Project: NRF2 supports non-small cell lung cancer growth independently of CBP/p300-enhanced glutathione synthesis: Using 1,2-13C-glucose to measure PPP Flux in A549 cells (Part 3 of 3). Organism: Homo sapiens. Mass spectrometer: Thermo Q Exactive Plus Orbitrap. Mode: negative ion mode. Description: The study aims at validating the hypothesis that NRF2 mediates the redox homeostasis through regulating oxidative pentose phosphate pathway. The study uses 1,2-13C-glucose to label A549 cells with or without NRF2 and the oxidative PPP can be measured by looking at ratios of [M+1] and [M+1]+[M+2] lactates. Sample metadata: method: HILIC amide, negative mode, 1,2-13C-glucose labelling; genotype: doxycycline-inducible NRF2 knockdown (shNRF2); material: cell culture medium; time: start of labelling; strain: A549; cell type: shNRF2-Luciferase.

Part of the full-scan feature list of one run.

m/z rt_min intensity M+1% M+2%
504.044 0.85 1.1e5 - -
305.010 0.85 7.5e4 - -
134.893 0.86 1.0e6 - -
194.988 0.86 8.1e4 - -
291.007 0.86 1.0e5 - -
294.063 0.86 8.9e4 - -
187.006 0.87 5.5e5 - -
319.231 0.87 1.8e5 - -
188.985 0.87 1.1e5 - -
170.832 0.87 8.8e4 - -
249.002 0.87 8.6e4 - -
331.033 0.87 8.1e4 - -
162.981 0.87 7.5e4 - -
249.099 0.88 4.8e5 - -
158.974 0.88 3.2e5 - -
279.127 0.88 1.3e5 - -
314.995 0.88 1.2e5 - -
601.533 0.88 1.1e5 53 -
277.184 0.88 9.2e4 - -
341.160 0.88 9.1e4 - -
144.110 0.88 7.4e4 - -
321.174 0.88 3.2e5 16 21
305.215 0.88 2.0e5 - -
172.990 0.88 1.7e5 - -
291.200 0.88 1.3e5 - -
96.959 0.88 1.3e5 - -
183.004 0.88 8.6e4 - -
215.001 0.88 7.1e4 - -
91.021 0.88 5.8e5 - -
100.932 0.88 3.0e5 - -
241.010 0.88 1.6e5 - -
148.905 0.88 1.6e5 - -
305.023 0.88 1.1e5 - -
341.179 0.88 9.6e4 - -
248.948 0.88 9.3e4 - -
131.070 0.88 9.1e4 - -
250.144 0.89 3.7e5 26 -
281.143 0.89 1.3e5 - -
146.986 0.89 9.1e4 - -
377.282 0.89 1.4e5 - -
545.457 0.89 1.1e5 - -
336.074 0.89 8.2e4 - -
337.029 0.89 7.3e4 - -
519.405 0.90 4.3e5 31 -
137.966 0.90 1.6e5 - -
77.258 0.90 1.1e5 - -
259.936 0.90 8.8e4 - -
178.880 0.90 8.2e4 - -
369.878 0.90 8.2e4 - -
415.853 0.90 8.1e4 - -
564.344 0.90 1.0e6 31 9
529.462 0.90 9.6e5 41 12
681.296 0.90 4.6e5 41 -
190.883 0.90 3.5e5 - -
471.943 0.90 2.9e5 - -
447.134 0.90 1.3e5 - -
516.406 0.90 1.3e5 50 -
273.017 0.90 1.1e5 - -
431.139 0.90 1.1e5 - -
593.122 0.90 9.7e4 - -
595.101 0.90 9.7e4 - -
267.233 0.90 8.6e4 - -
259.001 0.90 7.3e4 - -
543.442 0.90 7.3e4 - -
376.285 0.91 3.9e5 - -
349.251 0.91 2.8e5 - -
479.374 0.91 2.5e5 33 -
213.963 0.91 2.1e5 - -
489.395 0.91 1.7e5 38 -
77.258 0.91 1.5e5 - -
655.159 0.91 1.4e5 - -
605.478 0.91 1.4e5 - -
92.994 0.91 1.1e5 - -
699.131 0.91 8.5e4 - -
192.883 0.91 3.8e5 - -
533.420 0.91 2.1e5 52 -
678.297 0.91 2.0e5 - -
280.945 0.91 1.7e5 - -
217.011 0.91 1.4e5 - -
360.193 0.91 1.1e5 - -
562.874 0.91 9.0e4 - -
621.474 0.91 8.8e4 - -
346.260 0.91 8.1e4 - -
166.039 0.92 6.9e5 - -
248.847 0.92 5.3e5 - -
167.836 0.92 2.9e5 - -
367.358 0.92 2.2e5 - -
148.905 0.92 1.6e5 - -
144.991 0.92 1.5e5 - -
346.177 0.92 1.3e5 - -
127.050 0.92 1.2e5 - -
655.422 0.92 1.1e5 - -
341.270 0.92 1.0e5 - -
671.267 0.92 9.9e4 - -
729.178 0.92 9.3e4 - -
219.007 0.92 8.4e4 - -
255.026 0.92 8.2e4 - -
445.369 0.92 8.1e4 - -
317.072 0.92 7.2e4 - -
178.842 0.92 7.1e4 - -
